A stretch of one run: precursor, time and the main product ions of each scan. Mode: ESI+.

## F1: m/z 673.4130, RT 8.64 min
193.027	45
310.849	51
372.162	47
385.104	44
410.177	44
470.899	56
492.271	48
496.199	43
613.242	64
625.264	49
633.279	44
641.229	100
643.237	48
670.266	72
670.456	61
671.265	47
671.393	46
671.858	45

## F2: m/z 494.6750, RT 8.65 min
149.097	42
158.962	25
226.952	100
227.051	32
229.022	37
242.270	38
246.857	40
288.912	26
329.250	46
380.131	35
380.336	43
433.144	39
474.789	33
480.272	35
486.325	34
492.271	35
492.548	56

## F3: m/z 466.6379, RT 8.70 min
215.257	48
239.971	37
242.284	100
243.284	35
259.753	37
262.925	40
293.110	41
308.255	34
313.204	46
323.227	35
325.071	39
333.923	47
363.037	34
366.929	34
420.353	37
442.185	34
463.314	39

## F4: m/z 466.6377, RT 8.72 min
195.247	52
234.227	44
239.146	42
242.286	51
288.908	51
293.182	50
349.135	46
383.151	50
424.291	42
441.211	62
448.117	59
450.378	40
458.150	70
463.271	46
463.776	51
464.286	100

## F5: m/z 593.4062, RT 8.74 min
135.052	35
313.074	36
331.221	34
369.894	31
401.320	41
456.797	31
456.836	31
457.138	43
461.235	55
489.283	38
490.274	31
523.463	38
533.260	100
534.261	49
570.460	34
575.291	38
591.391	42
591.428	51

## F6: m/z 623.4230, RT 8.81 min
133.062	71
226.950	92
253.196	70
315.194	73
404.743	81
448.286	70
459.212	74
477.229	69
486.862	90
504.201	74
531.239	77
532.252	97
551.263	96
552.264	64
555.256	70
559.236	100
571.949	67
603.160	69

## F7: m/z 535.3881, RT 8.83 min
394.225	19
405.212	18
413.169	18
433.195	25
435.256	74
436.254	21
447.214	27
448.215	18
449.220	24
461.258	29
500.221	21
506.229	28
507.277	34
508.281	37
509.240	25
515.243	39
516.249	24
533.252	100

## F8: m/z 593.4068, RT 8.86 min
375.136	7
410.162	8
433.235	9
435.254	7
460.223	14
461.232	18
462.243	11
464.215	7
473.231	9
477.178	7
487.238	9
492.252	13
505.223	15
505.241	9
533.255	100
534.256	63
535.258	12
565.278	13

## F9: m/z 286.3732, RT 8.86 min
149.136	5
157.912	8
161.189	6
171.113	5
220.933	12
246.005	5
274.062	7
284.295	100

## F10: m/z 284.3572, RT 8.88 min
60.087	75
102.091	81
116.109	82
144.134	84
145.142	75
157.118	77
159.079	100
195.167	81
237.117	89
237.188	70
251.181	88
262.097	63
282.222	63
282.283	81

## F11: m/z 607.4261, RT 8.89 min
434.243	17
447.215	18
461.233	44
461.276	14
462.233	23
463.240	20
473.234	17
477.262	13
505.226	14
506.225	19
506.260	13
520.241	13
533.254	100
534.257	45
535.270	84
536.267	47
564.248	13
579.293	13

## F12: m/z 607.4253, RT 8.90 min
431.181	8
434.241	8
447.215	12
448.216	7
460.220	16
461.229	10
462.244	7
463.227	7
490.267	7
505.220	7
506.225	7
506.258	9
533.252	100
534.256	55
535.266	69
536.273	31
579.255	7
579.298	7

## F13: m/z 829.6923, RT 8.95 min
226.952	61
315.107	72
373.109	62
469.201	61
483.215	41
519.289	75
520.293	48
591.318	50
592.313	43
647.382	62
661.381	65
662.390	100
701.420	56
702.428	77
719.445	47
734.422	47
743.451	45
811.487	58

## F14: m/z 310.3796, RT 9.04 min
109.100	26
123.024	18
123.114	25
127.116	16
139.152	18
149.132	19
156.142	25
157.139	17
181.164	18
192.916	20
212.206	16
223.202	25
275.272	67
276.309	17
287.233	18
288.171	17
293.285	100
294.287	35

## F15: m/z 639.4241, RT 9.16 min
149.134	56
226.953	85
365.153	54
421.243	78
451.212	83
466.232	100
467.229	56
503.244	76
508.280	69
535.275	71
536.268	66
537.242	69
550.260	70
561.245	69
565.244	83
580.258	81
603.267	59
637.293	62

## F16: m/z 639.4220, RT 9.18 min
422.244	35
451.217	39
452.217	24
465.230	37
466.235	26
479.245	23
503.248	26
507.272	26
508.282	45
523.230	25
535.266	48
536.273	30
552.273	100
553.273	42
561.255	24
562.252	27
579.256	66
637.301	42

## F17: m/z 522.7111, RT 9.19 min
192.939	100
249.107	94
253.070	73
271.312	82
288.920	98
313.258	75
318.204	84
320.871	75
354.694	75
361.838	86
414.271	78
463.731	96
464.518	78
490.303	86
499.153	75
501.137	82
508.514	94
520.283	82

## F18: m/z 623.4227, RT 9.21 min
422.247	12
459.211	12
477.227	15
485.236	16
500.214	11
503.245	32
504.240	16
535.272	22
536.228	12
536.274	30
545.252	100
546.256	24
547.250	12
564.276	17
573.246	26
591.257	16
605.273	29
606.278	13

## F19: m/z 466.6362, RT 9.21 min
77.906	70
131.091	100
135.064	89
158.964	73
169.103	86
179.099	66
214.265	95
236.968	68
242.289	80
258.883	95
262.923	68
270.314	73
274.264	77
351.128	64
377.260	86
418.001	73
425.334	68
436.673	62

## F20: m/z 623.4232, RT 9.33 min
156.107	33
220.934	32
242.138	29
258.048	43
313.272	26
476.223	27
478.232	29
486.204	59
503.240	37
536.270	28
545.252	100
546.250	44
547.268	37
573.249	69
605.272	77
606.440	29
619.424	27
619.518	40

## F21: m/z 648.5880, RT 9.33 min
158.958	45
183.118	42
197.135	49
226.974	46
239.166	42
277.181	48
306.894	57
329.848	42
367.267	47
376.159	42
397.270	61
430.916	62
460.993	42
553.435	48
577.278	71
645.269	100
645.597	45
646.268	66

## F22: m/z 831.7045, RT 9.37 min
158.964	28
226.992	27
297.162	25
317.233	31
329.057	26
347.773	33
360.254	26
385.184	35
413.789	25
421.237	25
584.548	28
591.317	28
696.844	31
702.426	36
743.432	57
744.432	53
829.507	100
830.052	27

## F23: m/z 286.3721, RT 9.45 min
209.172	65
216.932	57
220.931	70
253.213	58
255.152	67
268.304	71
271.729	54
284.304	100
284.333	48

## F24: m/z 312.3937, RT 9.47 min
156.894	65
158.963	52
184.880	95
213.979	100
235.174	70
243.047	72
245.070	72
272.875	73
274.089	58
283.156	65
287.758	65
292.969	65
310.316	72

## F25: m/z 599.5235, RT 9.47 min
147.078	65
154.088	59
156.140	52
158.962	62
163.011	62
226.950	58
243.152	72
295.813	55
302.295	66
352.898	52
362.928	100
363.813	54
385.236	55
412.306	58
430.914	59
561.247	75
596.360	55
597.166	61

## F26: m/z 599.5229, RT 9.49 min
159.969	57
226.953	96
280.144	47
294.937	40
304.221	46
362.932	100
430.802	41
462.837	43
527.858	56
528.187	41
531.356	57
547.358	46
563.172	52
570.191	49
570.876	69
596.097	57
596.899	61
597.402	67

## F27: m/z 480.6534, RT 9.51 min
226.957	83
256.293	83
281.781	67
288.933	100
301.254	87
341.237	68
344.793	60
347.881	62
357.142	70
361.872	64
369.233	59
401.210	64
402.334	71
427.261	98
476.014	65

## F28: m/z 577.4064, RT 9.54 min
147.043	41
148.045	51
226.947	32
249.161	35
371.154	31
380.870	32
421.236	100
449.230	33
475.215	34
475.771	35
494.259	33
521.265	61
522.247	39
531.243	37
549.285	35
550.279	55
574.389	41
575.362	39

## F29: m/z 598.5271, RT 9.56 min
158.964	68
210.120	40
218.899	29
226.946	100
284.261	38
298.175	32
430.917	30
447.916	32
459.490	28
462.831	28
463.864	31
502.470	28
551.583	28
595.385	32
595.858	30
596.278	28
596.419	50
596.920	35

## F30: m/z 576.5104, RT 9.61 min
152.012	56
226.950	89
242.930	53
306.904	51
334.733	51
358.146	54
369.176	55
371.158	54
442.869	56
511.826	53
565.393	50
573.357	100
573.406	54
573.450	58
573.508	54
574.365	75
574.479	58
574.913	55

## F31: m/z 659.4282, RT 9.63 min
110.106	48
184.885	63
219.203	51
226.950	81
252.890	45
253.865	46
262.923	46
362.921	51
470.378	57
584.283	47
599.256	90
600.260	100
609.245	66
610.238	52
613.373	48
627.255	62
641.280	61
657.362	81

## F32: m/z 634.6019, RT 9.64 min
226.952	9
430.914	9
473.234	14
503.243	14
504.244	13
515.247	11
531.239	9
545.254	16
549.285	16
559.271	100
560.272	42
578.291	9
578.297	9
587.265	44
588.266	17
605.276	11
619.293	44
620.291	9

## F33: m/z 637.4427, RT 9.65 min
362.926	16
421.239	12
459.218	15
460.222	12
473.231	13
476.257	11
499.218	15
503.246	16
504.252	13
531.238	13
545.252	23
549.288	11
559.270	100
560.276	49
587.266	26
588.273	11
619.291	60
620.296	34

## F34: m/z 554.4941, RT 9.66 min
142.997	43
158.961	40
181.080	48
202.926	37
226.951	38
262.246	38
263.265	42
291.299	36
303.146	37
416.972	48
421.159	38
516.518	42
528.987	42
551.347	43
551.629	78
551.891	100
552.325	39
552.386	47

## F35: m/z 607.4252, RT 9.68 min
327.211	9
331.888	9
446.201	16
447.217	17
459.221	16
460.226	26
461.235	21
462.230	12
462.270	14
492.253	14
505.219	15
519.249	10
547.268	100
548.270	36
549.272	11
579.286	14
605.268	13
605.517	9

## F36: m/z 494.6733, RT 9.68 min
93.128	28
158.960	28
220.929	39
226.821	39
226.951	100
240.271	23
248.915	28
270.339	30
271.315	25
278.089	25
332.116	25
357.174	34
362.922	41
407.422	22
418.370	24
449.336	32
492.299	37
492.548	35

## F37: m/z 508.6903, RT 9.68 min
108.086	63
118.938	55
134.953	58
177.112	55
179.176	58
184.891	61
207.113	58
254.284	66
256.261	100
256.301	68
258.310	51
270.310	57
284.298	66
352.859	70
371.162	50
410.476	49
440.147	54
495.478	54

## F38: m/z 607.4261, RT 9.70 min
158.114	15
226.951	25
249.100	15
284.294	15
433.207	14
460.224	30
461.233	34
470.352	16
472.911	14
506.285	15
539.028	15
547.270	100
548.272	46
550.285	17
576.879	21
604.348	16
605.416	24
605.713	22

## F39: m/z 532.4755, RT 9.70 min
125.056	48
146.991	58
209.990	70
233.175	51
262.254	59
291.230	54
298.167	59
319.141	53
336.256	65
359.159	54
407.305	58
430.924	54
500.482	57
507.271	53
521.369	93
521.878	54
530.524	100
530.891	96

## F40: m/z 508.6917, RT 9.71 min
161.093	53
175.952	44
232.031	46
235.909	64
256.263	95
256.302	59
284.291	78
304.970	51
306.891	54
371.161	57
411.476	63
412.154	46
415.778	48
419.351	56
438.341	67
446.519	48
461.231	46
506.563	100

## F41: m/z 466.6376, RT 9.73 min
132.986	28
158.966	23
172.140	34
218.126	25
243.285	26
296.973	27
329.242	22
348.107	34
371.814	23
397.015	22
397.237	100
419.824	26
420.134	30
422.352	24
423.207	23
427.322	26
437.171	34
442.119	27

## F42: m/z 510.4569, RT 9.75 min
133.089	5
156.032	5
238.916	5
256.306	5
257.265	7
298.160	6
373.815	5
397.229	6
470.404	5
486.326	6
489.302	5
492.551	5
493.562	5
499.362	5
500.010	7
507.222	5
507.786	6
508.581	100

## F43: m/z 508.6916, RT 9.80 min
125.039	67
133.089	61
158.961	65
171.030	62
178.107	72
218.923	61
221.154	58
237.068	67
254.138	59
264.266	62
284.343	72
308.885	64
397.226	100
410.488	74
424.313	71
429.740	74
468.370	71
478.365	62

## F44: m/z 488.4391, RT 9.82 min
135.052	49
169.198	61
190.119	48
216.921	82
226.951	52
233.127	52
424.891	48
477.341	47
485.294	54
485.346	100
486.332	46
486.403	58

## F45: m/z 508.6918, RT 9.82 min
152.944	66
158.072	82
209.045	66
226.950	69
244.121	77
247.978	66
256.262	97
257.275	100
260.891	62
306.888	64
308.900	97
381.289	72
478.361	64
490.897	92
492.547	77
499.340	82
499.682	74
505.361	62

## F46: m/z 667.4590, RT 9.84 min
407.234	27
422.241	24
465.219	26
501.229	28
503.254	45
504.251	62
505.234	43
522.290	51
549.284	44
566.289	100
567.289	54
575.264	37
576.268	29
593.279	26
594.273	27
604.402	23
650.311	26
663.486	26

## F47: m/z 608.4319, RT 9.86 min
158.963	11
226.948	22
262.107	11
339.108	13
374.859	14
404.908	20
432.277	12
459.217	17
460.226	20
475.237	13
487.271	12
519.266	20
546.264	12
547.267	100
548.275	17
605.421	21
606.399	14
606.881	14

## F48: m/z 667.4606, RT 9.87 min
147.049	22
226.949	53
452.211	27
475.501	23
498.900	24
502.222	22
503.245	100
521.285	24
522.263	22
522.304	29
549.282	28
551.264	34
565.274	31
566.283	26
577.272	24
590.880	22
664.477	28
665.441	32

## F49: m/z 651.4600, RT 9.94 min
422.244	23
430.917	24
477.221	28
477.261	26
500.217	26
504.250	22
549.284	82
559.270	100
560.274	86
563.252	28
576.275	35
577.288	23
579.299	39
587.263	47
588.267	37
634.305	30
648.477	25
649.435	49

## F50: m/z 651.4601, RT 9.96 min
226.954	13
473.225	17
477.226	12
486.211	13
503.246	13
515.253	10
531.239	10
549.284	19
550.286	12
559.271	100
560.273	33
561.285	16
578.292	11
587.262	31
588.268	10
606.264	13
633.304	46
634.308	17

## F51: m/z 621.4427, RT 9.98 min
163.074	21
255.179	23
258.185	26
340.353	21
434.211	21
460.236	24
497.802	22
540.018	21
547.264	100
548.270	35
549.281	53
550.294	21
559.273	23
561.288	21
585.351	25
618.543	23
619.562	22
621.446	31

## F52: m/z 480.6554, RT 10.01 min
170.020	65
242.293	68
249.906	61
257.299	54
269.108	67
283.115	88
293.217	100
299.812	68
332.991	93
333.159	70
352.898	70
381.301	67
385.239	65
433.788	65
444.806	72
445.280	72
464.533	61
478.522	77

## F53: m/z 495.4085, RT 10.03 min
156.099	28
158.962	61
181.935	35
185.812	27
226.951	100
284.932	27
288.924	40
289.932	34
292.972	29
294.935	46
304.356	29
310.265	27
362.924	40
381.297	29
470.176	27
489.800	28
493.086	27
493.550	46

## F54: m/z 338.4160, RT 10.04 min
91.049	10
109.010	11
109.110	10
111.116	10
114.149	10
135.115	9
156.138	18
166.995	13
226.220	13
237.219	10
240.231	12
254.244	27
279.195	11
285.215	9
293.991	9
303.304	45
321.316	100
322.317	11

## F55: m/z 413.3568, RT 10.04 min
109.098	53
140.961	64
145.099	69
172.013	56
177.136	53
241.000	50
301.136	81
358.255	63
371.154	74
371.220	60
372.157	49
374.174	64
384.321	68
399.199	67
401.237	58
410.478	74
411.308	94
411.469	100

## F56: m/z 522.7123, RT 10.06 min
167.961	30
184.892	77
247.233	27
256.045	27
264.268	27
265.275	34
270.318	100
270.942	32
283.282	31
383.316	28
418.281	29
451.378	56
452.384	40
465.541	28
480.181	28
505.391	29
505.762	30
520.584	46

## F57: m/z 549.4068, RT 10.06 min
414.262	17
419.216	14
433.200	20
433.232	25
434.244	38
435.253	50
436.255	19
447.217	74
448.221	31
461.230	57
462.239	21
477.254	14
505.201	16
520.246	46
521.292	100
522.292	48
546.372	16
547.853	15

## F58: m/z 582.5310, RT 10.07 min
125.128	43
146.892	46
158.966	85
169.164	42
170.110	42
226.960	77
242.928	90
249.179	54
301.181	44
301.219	53
330.234	42
349.277	47
487.345	44
511.420	45
533.072	53
579.665	45
580.424	100
580.964	71

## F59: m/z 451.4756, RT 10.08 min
72.934	59
111.117	76
155.104	79
178.000	87
184.891	69
228.237	78
259.020	56
265.085	51
283.175	59
286.028	63
339.346	51
354.034	71
376.116	59
396.271	54
414.096	51
414.278	84
448.784	100
449.195	56

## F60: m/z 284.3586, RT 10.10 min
149.134	61
162.011	86
163.148	88
168.988	59
183.983	75
184.207	59
187.081	76
209.082	64
219.206	71
238.084	61
243.061	63
243.130	80
250.283	64
258.109	100
261.080	63
261.888	86

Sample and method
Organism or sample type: Cyanobacteria
Instrument: maXis
Preparation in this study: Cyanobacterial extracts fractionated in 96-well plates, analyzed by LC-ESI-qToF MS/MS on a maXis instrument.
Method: LC-ESI-qToF MS/MS, maXis
Dataset: Cyanobacteria
Repository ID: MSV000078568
